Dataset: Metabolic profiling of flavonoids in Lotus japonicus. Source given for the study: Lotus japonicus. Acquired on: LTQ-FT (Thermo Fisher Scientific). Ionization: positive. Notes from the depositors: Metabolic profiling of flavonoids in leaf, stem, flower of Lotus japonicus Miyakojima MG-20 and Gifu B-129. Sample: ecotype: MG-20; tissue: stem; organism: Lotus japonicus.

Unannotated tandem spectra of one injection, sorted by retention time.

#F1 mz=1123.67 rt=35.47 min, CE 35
#1 1065.60: 100
#2 1066.58: 65
#3 1105.66: 22
#4 1067.61: 17
#5 1106.62: 14
#6 994.57: 7
#7 1107.65: 6
#8 995.64: 4
#9 1037.60: 4
#10 1095.56: 3

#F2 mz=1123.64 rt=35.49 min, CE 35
#1 1065.59: 100
#2 1066.66: 55
#3 1105.69: 22
#4 1067.73: 19
#5 1106.68: 14
#6 994.66: 8
#7 1107.77: 4
#8 995.56: 4

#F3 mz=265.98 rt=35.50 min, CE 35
#1 249.02: 100

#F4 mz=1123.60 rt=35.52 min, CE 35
#1 1065.65: 100
#2 1066.63: 55
#3 1105.65: 21
#4 1067.69: 15
#5 1106.67: 13
#6 994.50: 7
#7 1107.66: 5
#8 1095.65: 4
#9 995.50: 3
#10 1037.65: 3

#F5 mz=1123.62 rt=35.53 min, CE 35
#1 1065.63: 100
#2 1066.59: 60
#3 1105.61: 23
#4 1067.69: 19
#5 1106.61: 16
#6 994.56: 7
#7 1037.66: 5
#8 1107.71: 4
#9 995.58: 3

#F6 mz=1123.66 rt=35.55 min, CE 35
#1 1065.57: 100
#2 1066.62: 58
#3 1105.60: 22
#4 1067.68: 17
#5 1106.64: 16
#6 994.65: 6
#7 1107.64: 5
#8 995.59: 5
#9 1038.70: 3
#10 1095.61: 3

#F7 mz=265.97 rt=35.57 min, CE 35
#1 249.13: 100

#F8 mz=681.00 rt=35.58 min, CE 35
#1 287.16: 100
#2 433.07: 86
#3 534.94: 15
#4 434.16: 13
#5 288.23: 10
#6 517.17: 3
#7 536.07: 3

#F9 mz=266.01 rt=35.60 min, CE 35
#1 249.04: 100

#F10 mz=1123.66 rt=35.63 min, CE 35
#1 1065.66: 100
#2 1066.67: 62
#3 1105.70: 22
#4 1067.62: 19
#5 1106.68: 15
#6 994.54: 8
#7 1107.75: 6
#8 995.56: 5
#9 1037.61: 4
#10 1095.74: 3

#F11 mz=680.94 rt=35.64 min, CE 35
#1 287.07: 100
#2 433.00: 77
#3 534.98: 16
#4 434.10: 10
#5 288.17: 10

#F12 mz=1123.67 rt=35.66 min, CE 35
#1 1065.62: 100
#2 1066.64: 59
#3 1105.61: 22
#4 1067.65: 19
#5 1106.64: 17
#6 994.57: 6
#7 1107.76: 5
#8 995.60: 4
#9 1037.50: 4
#10 1038.50: 4
